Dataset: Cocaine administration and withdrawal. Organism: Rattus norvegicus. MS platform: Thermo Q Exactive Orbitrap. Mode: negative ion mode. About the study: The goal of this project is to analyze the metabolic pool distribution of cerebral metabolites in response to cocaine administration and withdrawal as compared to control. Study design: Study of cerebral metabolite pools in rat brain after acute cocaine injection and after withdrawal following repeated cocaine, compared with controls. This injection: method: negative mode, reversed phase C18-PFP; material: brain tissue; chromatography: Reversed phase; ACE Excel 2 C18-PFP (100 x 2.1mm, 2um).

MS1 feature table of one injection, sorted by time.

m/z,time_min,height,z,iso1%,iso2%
245.2,2.51,1.3e4,-,-,-
871.0,2.51,7.0e3,1,60,-
450.2,2.51,6.2e3,-,-,-
912.6,2.51,2.5e4,-,-,-
126.1,2.51,1.5e4,-,-,-
884.6,2.51,1.2e4,1,42,-
863.3,2.51,6.1e3,-,-,-
502.2,2.51,5.7e3,-,-,-
954.5,2.52,9.0e3,-,-,-
265.2,2.52,8.6e3,-,-,-
953.9,2.52,7.5e3,-,-,-
864.4,2.52,6.4e3,-,-,-
862.2,2.52,6.4e3,-,-,-
221.1,2.54,2.4e4,1,17,-
144.1,2.54,1.5e4,-,-,-
214.1,2.54,8.5e3,-,-,-
543.2,2.55,1.4e4,1,38,26
226.2,2.55,9.7e3,-,-,-
441.1,2.56,1.1e4,1,39,-
427.3,2.56,7.6e3,-,-,-
463.1,2.56,6.2e3,-,-,-
389.2,2.57,1.9e4,-,-,-
576.2,2.57,6.4e3,-,-,-
407.2,2.57,6.4e3,-,-,-
215.2,2.58,8.7e3,-,-,-
259.1,2.58,6.9e3,-,-,-
354.2,2.58,5.9e3,-,-,-
796.0,2.58,5.7e3,-,-,-
729.2,2.58,5.6e3,-,-,-
486.1,2.59,3.9e4,1,33,14
373.1,2.59,1.2e4,-,-,-
478.2,2.59,7.4e3,1,42,-
840.8,2.59,5.8e3,-,-,-
436.1,2.59,1.1e4,-,-,-
900.2,2.59,5.6e3,-,-,-
271.2,2.61,1.9e4,1,17,-
353.2,2.61,6.7e3,-,-,-
500.3,2.61,6.0e3,-,-,-
840.1,2.61,5.8e3,1,53,-
751.2,2.63,1.3e4,-,-,-
858.0,2.63,1.1e4,1,59,-
288.2,2.63,1.0e4,-,-,-
123.0,2.63,8.0e3,-,-,-
429.1,2.63,5.9e3,-,-,-
801.1,2.63,3.2e4,1,35,-
411.1,2.63,2.3e4,1,20,-
795.9,2.63,1.2e4,1,56,-
803.2,2.63,1.0e4,-,-,-
835.1,2.63,5.9e3,1,62,-
795.6,2.64,6.9e3,-,-,-
736.3,2.65,7.0e3,1,33,-
576.2,2.65,1.1e4,1,48,-
319.1,2.65,9.6e3,1,22,-
501.3,2.65,5.5e3,-,-,-
425.1,2.66,1.2e4,-,-,-
908.6,2.66,7.2e3,-,-,-
907.8,2.66,7.1e3,-,-,-
444.1,2.66,6.2e3,-,-,-
342.3,2.67,8.0e3,-,-,-
819.4,2.67,7.9e3,1,78,-
504.1,2.67,6.3e3,-,-,-
937.7,2.67,6.1e3,-,-,-
502.1,2.67,5.7e3,-,-,-
387.1,2.68,1.0e4,1,35,-
780.6,2.68,6.4e3,-,-,-
424.1,2.69,3.2e4,-,-,-
344.2,2.69,1.0e4,-,-,-
870.7,2.69,9.7e3,1,37,-
271.2,2.69,8.1e3,-,-,-
337.1,2.69,7.8e3,-,-,-
486.1,2.69,2.3e4,-,-,-
941.2,2.69,5.7e3,1,33,-
571.4,2.70,1.7e4,1,29,16
373.2,2.70,1.5e4,1,23,-
916.8,2.70,1.3e4,-,-,-
471.3,2.70,1.2e4,-,-,-
522.2,2.70,8.1e3,-,-,-
860.6,2.71,1.4e4,-,-,-
875.2,2.71,6.5e3,1,63,-
951.2,2.71,5.7e3,-,-,-
371.4,2.71,5.6e3,1,37,-
437.2,2.72,1.0e4,1,42,-
837.2,2.72,9.6e3,-,-,-
836.6,2.72,5.8e3,-,-,-
355.2,2.72,2.9e4,1,28,-
338.2,2.72,1.6e4,1,21,-
873.2,2.72,1.1e4,1,51,-
304.1,2.72,6.4e3,-,-,-
828.1,2.73,3.9e4,-,-,-
601.8,2.73,3.4e4,1,40,16
206.6,2.73,2.3e4,-,-,-
512.0,2.73,8.4e3,1,49,-
867.1,2.73,7.0e3,-,-,-
326.2,2.73,5.6e3,-,-,-
436.1,2.74,3.8e4,-,-,-
335.2,2.74,1.3e4,1,27,-
792.8,2.74,1.1e4,-,-,-
859.9,2.74,5.7e3,-,-,-
242.2,2.75,2.3e4,1,18,-
814.3,2.75,1.1e4,-,-,-
467.3,2.75,9.4e3,1,39,23
918.2,2.75,7.1e3,-,-,-
795.0,2.75,6.4e3,1,38,-
631.3,2.75,5.9e3,1,54,-
894.9,2.75,5.8e3,-,-,-
380.2,2.76,4.1e4,1,29,7
230.2,2.76,1.7e4,-,-,-
229.1,2.76,1.2e4,-,-,-
800.9,2.76,1.0e4,-,-,-
780.5,2.76,9.9e3,1,52,-
334.2,2.76,8.9e3,-,-,-
520.1,2.76,7.8e3,-,-,-
838.2,2.76,7.2e3,-,-,-
712.1,2.76,7.0e3,-,-,-
924.4,2.76,6.0e3,-,-,-
773.7,2.76,5.9e3,-,-,-
359.1,2.76,2.1e4,1,33,20
759.9,2.76,6.7e3,1,62,-
823.4,2.76,6.2e3,-,-,-
782.2,2.76,5.8e3,-,-,-
425.3,2.77,9.5e3,-,-,-
848.6,2.77,5.8e3,-,-,-
969.4,2.78,7.8e3,-,-,-
323.2,2.78,6.7e3,-,-,-
911.4,2.79,1.1e4,1,47,-
370.1,2.79,8.7e3,-,-,-
305.1,2.79,5.8e3,-,-,-
736.2,2.80,2.1e4,-,-,-
861.1,2.80,6.7e3,1,86,-
388.1,2.80,6.4e3,-,-,-
758.3,2.80,5.9e3,-,-,-
410.2,2.80,1.9e4,1,29,15
531.1,2.80,6.3e3,-,-,-
744.6,2.80,5.5e3,-,-,-
865.4,2.81,5.9e3,1,41,-
263.1,2.82,1.7e4,1,26,-
379.2,2.82,1.3e4,-,-,-
773.2,2.82,5.7e3,-,-,-
359.1,2.83,2.6e4,-,-,-
574.2,2.83,1.8e4,1,38,-
381.2,2.83,8.5e3,-,-,-
596.3,2.83,5.6e3,-,-,-
751.1,2.83,5.5e3,-,-,-
739.2,2.84,2.1e4,-,-,-
522.2,2.84,1.7e4,1,31,-
793.7,2.84,5.5e3,-,-,-
515.3,2.84,8.3e3,1,47,-
524.1,2.84,6.6e3,-,-,-
206.1,2.85,1.6e4,-,-,-
354.2,2.85,7.0e3,-,-,-
721.1,2.86,9.1e3,-,-,-
350.1,2.87,2.8e4,-,-,-
699.1,2.87,2.4e4,1,43,22
465.1,2.87,1.2e4,-,-,-
900.3,2.87,1.1e4,-,-,-
440.1,2.87,9.8e3,-,-,-
238.1,2.87,7.9e3,-,-,-
267.2,2.87,7.4e3,-,-,-
551.0,2.87,7.3e3,-,-,-
920.3,2.87,7.0e3,-,-,-
466.2,2.87,6.7e3,-,-,-
667.5,2.87,5.9e3,-,-,-
300.2,2.87,5.8e3,-,-,-
897.9,2.87,2.8e4,-,-,-
843.1,2.87,2.0e4,1,39,-
340.2,2.87,1.7e4,1,22,-
859.1,2.87,1.5e4,1,59,-
441.2,2.87,1.4e4,-,-,-
549.1,2.87,1.4e4,-,-,-
660.1,2.87,1.2e4,-,-,-
437.1,2.87,1.1e4,-,-,-
465.3,2.87,9.9e3,-,-,-
318.2,2.87,9.5e3,-,-,-
386.2,2.87,9.0e3,-,-,-
240.2,2.87,8.4e3,-,-,-
385.3,2.87,8.3e3,-,-,-
893.5,2.87,8.2e3,-,-,-
352.2,2.87,8.2e3,-,-,-
863.2,2.87,8.0e3,-,-,-
665.0,2.87,7.5e3,-,-,-
870.0,2.87,7.3e3,-,-,-
958.8,2.87,7.1e3,-,-,-
336.1,2.88,3.9e4,-,-,-
622.2,2.88,3.1e4,1,35,24
330.1,2.88,2.7e4,1,24,28
638.2,2.88,1.2e4,-,-,-
388.1,2.88,1.2e4,-,-,-
634.2,2.88,1.2e4,1,37,-
847.5,2.88,1.1e4,-,-,-
346.2,2.88,9.8e3,-,-,-
545.0,2.88,8.6e3,-,-,-
960.0,2.88,8.5e3,-,-,-
152.1,2.88,8.3e3,-,-,-
994.6,2.88,7.9e3,1,42,-
644.0,2.88,7.9e3,1,54,28
479.3,2.88,7.8e3,-,-,-
442.2,2.88,7.7e3,1,26,-
496.9,2.88,7.5e3,-,-,-
495.1,2.88,7.0e3,-,-,-
657.9,2.88,6.8e3,-,-,-
656.0,2.88,6.1e3,1,41,-
367.4,2.88,6.0e3,-,-,-
834.7,2.88,5.9e3,-,-,-
891.8,2.88,5.8e3,-,-,-
822.9,2.89,4.1e4,1,62,-
181.1,2.89,4.0e4,-,-,-
619.2,2.89,3.9e4,-,-,-
840.8,2.89,3.6e4,1,55,-
183.1,2.89,2.3e4,-,-,-
786.6,2.89,1.8e4,-,-,-
641.0,2.89,1.8e4,-,-,-
839.0,2.89,1.8e4,-,-,-
973.3,2.89,1.3e4,-,-,-
914.1,2.89,1.3e4,1,79,-
694.1,2.89,1.2e4,-,-,-
906.7,2.89,1.1e4,-,-,-
501.2,2.89,1.1e4,-,-,-
860.9,2.89,1.1e4,1,70,-
870.4,2.89,9.5e3,-,-,-
435.2,2.89,8.8e3,-,-,-
447.2,2.89,8.8e3,-,-,-
845.0,2.89,8.5e3,1,85,-
430.3,2.89,7.9e3,-,-,-
659.0,2.89,7.7e3,-,-,-
425.0,2.89,7.6e3,-,-,-
739.9,2.89,7.3e3,-,-,-
986.7,2.89,7.2e3,-,-,-
847.9,2.89,6.9e3,1,77,-
476.2,2.89,6.9e3,-,-,-
662.0,2.89,6.6e3,1,64,-
296.1,2.89,6.1e3,-,-,-
781.1,2.89,6.0e3,-,-,-
231.1,2.89,5.7e3,-,-,-
975.8,2.89,5.6e3,-,-,-
328.2,2.89,4.2e4,-,-,-
691.9,2.89,3.0e4,1,30,-
509.3,2.89,2.7e4,1,23,-
841.1,2.89,2.5e4,1,79,-
642.0,2.89,2.5e4,1,24,-
639.9,2.89,2.4e4,-,-,-
520.1,2.89,1.9e4,1,36,-
423.1,2.89,1.8e4,-,-,-
456.2,2.89,1.7e4,1,44,-
840.2,2.89,1.6e4,-,-,-
428.3,2.89,1.5e4,-,-,-
850.6,2.89,1.3e4,1,52,-
866.8,2.89,1.2e4,-,-,-
708.2,2.89,1.1e4,1,33,-
258.1,2.89,1.1e4,1,24,-
695.1,2.89,1.0e4,-,-,-
961.1,2.89,9.6e3,-,-,-
942.8,2.89,8.9e3,-,-,-
749.4,2.89,8.3e3,-,-,-
178.2,2.89,8.1e3,-,-,-
578.2,2.89,7.7e3,1,40,26
856.0,2.89,7.4e3,1,80,-
279.2,2.89,7.1e3,-,-,-
918.9,2.89,7.1e3,-,-,-
786.0,2.89,6.8e3,-,-,-
556.1,2.89,6.7e3,-,-,-
809.3,2.89,6.3e3,-,-,-
369.1,2.89,6.1e3,-,-,-
949.1,2.89,6.0e3,1,54,-
342.2,2.89,6.0e3,-,-,-
908.1,2.89,5.9e3,-,-,-
496.2,2.89,5.8e3,-,-,-
518.0,2.90,2.7e4,-,-,-
302.2,2.90,2.0e4,-,-,-
894.7,2.90,1.6e4,-,-,-
540.1,2.90,1.5e4,1,50,-
438.3,2.90,1.5e4,-,-,-
636.2,2.90,1.4e4,-,-,-
560.3,2.90,1.2e4,-,-,-
854.1,2.90,1.2e4,1,49,-
282.1,2.90,1.0e4,-,-,-
664.0,2.90,9.8e3,-,-,-
812.3,2.90,7.3e3,-,-,-
427.3,2.90,7.0e3,-,-,-
954.9,2.90,6.6e3,-,-,-
269.5,2.90,6.0e3,-,-,-
383.2,2.90,6.0e3,-,-,-
965.1,2.90,5.8e3,1,66,-
985.5,2.90,5.6e3,-,-,-
738.1,2.91,3.5e4,1,39,-
558.4,2.91,2.9e4,1,38,-
581.1,2.91,2.4e4,1,16,-
444.1,2.91,2.0e4,1,33,-
583.1,2.91,1.7e4,-,-,-
642.4,2.91,1.1e4,-,-,-
561.3,2.91,1.1e4,-,-,-
446.0,2.91,1.0e4,-,-,-
958.2,2.91,9.6e3,-,-,-
805.2,2.91,9.6e3,-,-,-
803.3,2.91,9.3e3,-,-,-
439.1,2.91,8.7e3,-,-,-
804.2,2.91,8.4e3,-,-,-
832.0,2.91,8.4e3,-,-,-
165.1,2.91,8.4e3,-,-,-
782.2,2.91,8.2e3,-,-,-
585.1,2.91,8.1e3,-,-,-
957.1,2.91,7.9e3,-,-,-
364.2,2.91,7.5e3,1,31,-
586.4,2.91,7.2e3,-,-,-
733.3,2.91,6.7e3,-,-,-
557.2,2.91,6.1e3,-,-,-
780.0,2.91,6.0e3,-,-,-
756.2,2.91,5.8e3,-,-,-
980.6,2.91,5.6e3,-,-,-
682.6,2.91,5.6e3,-,-,-
502.5,2.91,5.5e3,-,-,-
736.1,2.91,4.3e4,-,-,-
371.1,2.91,2.1e4,1,29,-
679.8,2.91,1.3e4,1,31,-
932.5,2.91,1.0e4,-,-,-
735.5,2.91,9.5e3,-,-,-
952.3,2.91,7.1e3,-,-,-
923.7,2.91,7.0e3,-,-,-
900.0,2.92,4.4e4,1,25,13
783.3,2.92,2.2e4,1,47,-
920.0,2.92,9.1e3,-,-,-
272.2,2.92,8.6e3,-,-,-
608.0,2.93,3.0e4,1,26,-
270.1,2.93,2.1e4,-,-,-
338.2,2.93,1.0e4,-,-,-
605.2,2.93,9.4e3,-,-,-
458.1,2.93,9.1e3,-,-,-
491.1,2.93,8.7e3,1,47,-
732.2,2.93,8.4e3,-,-,-
731.1,2.93,6.0e3,-,-,-
745.1,2.94,4.2e4,1,43,-
340.3,2.94,5.8e3,-,-,-
743.1,2.94,4.3e4,1,47,-
382.0,2.94,2.1e4,-,-,-
384.0,2.94,1.0e4,-,-,-
731.7,2.94,8.0e3,-,-,-
991.1,2.95,2.0e4,1,51,20
888.6,2.95,1.8e4,1,41,-
747.2,2.95,1.6e4,1,41,-
161.1,2.95,9.0e3,-,-,-
299.3,2.95,8.7e3,-,-,-
205.0,2.95,8.3e3,-,-,-
301.3,2.95,8.0e3,-,-,-
729.2,2.95,6.9e3,-,-,-
787.9,2.95,6.3e3,-,-,-
601.8,2.96,1.3e4,-,-,-
765.0,2.96,9.6e3,1,60,-
767.0,2.96,9.2e3,1,55,-
603.9,2.96,7.4e3,-,-,-
884.6,2.96,6.8e3,1,84,-
737.9,2.98,3.0e4,1,49,-
735.3,2.98,2.1e4,-,-,-
777.2,2.98,1.4e4,-,-,-
758.2,2.98,1.2e4,-,-,-
642.4,2.98,8.4e3,-,-,-
536.3,2.98,6.9e3,-,-,-
827.1,2.98,5.6e3,-,-,-
893.2,2.99,1.4e4,-,-,-
241.1,2.99,1.3e4,-,-,-
773.1,3.00,4.0e4,1,34,-
750.3,3.00,3.6e4,-,-,-
705.0,3.00,2.9e4,1,35,7
287.1,3.00,2.0e4,1,20,-
775.2,3.00,1.5e4,1,58,-
759.3,3.00,1.0e4,1,71,-
892.5,3.00,9.5e3,-,-,-
271.1,3.00,9.4e3,-,-,-
242.2,3.00,7.9e3,-,-,-
619.9,3.00,6.6e3,-,-,-
411.1,3.00,6.2e3,1,43,-
903.8,3.01,2.6e4,-,-,-
770.4,3.01,2.5e4,1,41,21
377.2,3.01,2.3e4,1,36,7
397.2,3.01,1.6e4,-,-,-
338.3,3.01,9.9e3,-,-,-
227.1,3.01,8.1e3,-,-,-
354.2,3.01,5.9e3,-,-,-
603.0,3.01,5.6e3,-,-,-
253.2,3.01,1.5e4,-,-,-
795.1,3.01,9.3e3,1,44,-
848.0,3.01,9.2e3,1,81,-
832.3,3.01,8.7e3,-,-,-
878.9,3.01,8.1e3,-,-,-
748.0,3.01,7.6e3,-,-,-
749.1,3.01,7.3e3,-,-,-
306.1,3.01,7.2e3,-,-,-
428.3,3.01,6.7e3,-,-,-
399.2,3.01,6.0e3,-,-,-
372.1,3.02,1.6e4,-,-,-
847.0,3.02,7.9e3,-,-,-
701.1,3.02,7.7e3,1,61,-
746.9,3.02,6.5e3,-,-,-
493.1,3.02,5.9e3,-,-,-
465.1,3.03,1.2e4,1,29,26
888.0,3.03,8.3e3,-,-,-
713.3,3.04,9.4e3,1,44,-
507.3,3.04,7.5e3,-,-,-
865.3,3.04,6.2e3,-,-,-
340.2,3.04,5.8e3,-,-,-
373.1,3.05,1.7e4,-,-,-
309.1,3.05,9.0e3,-,-,-
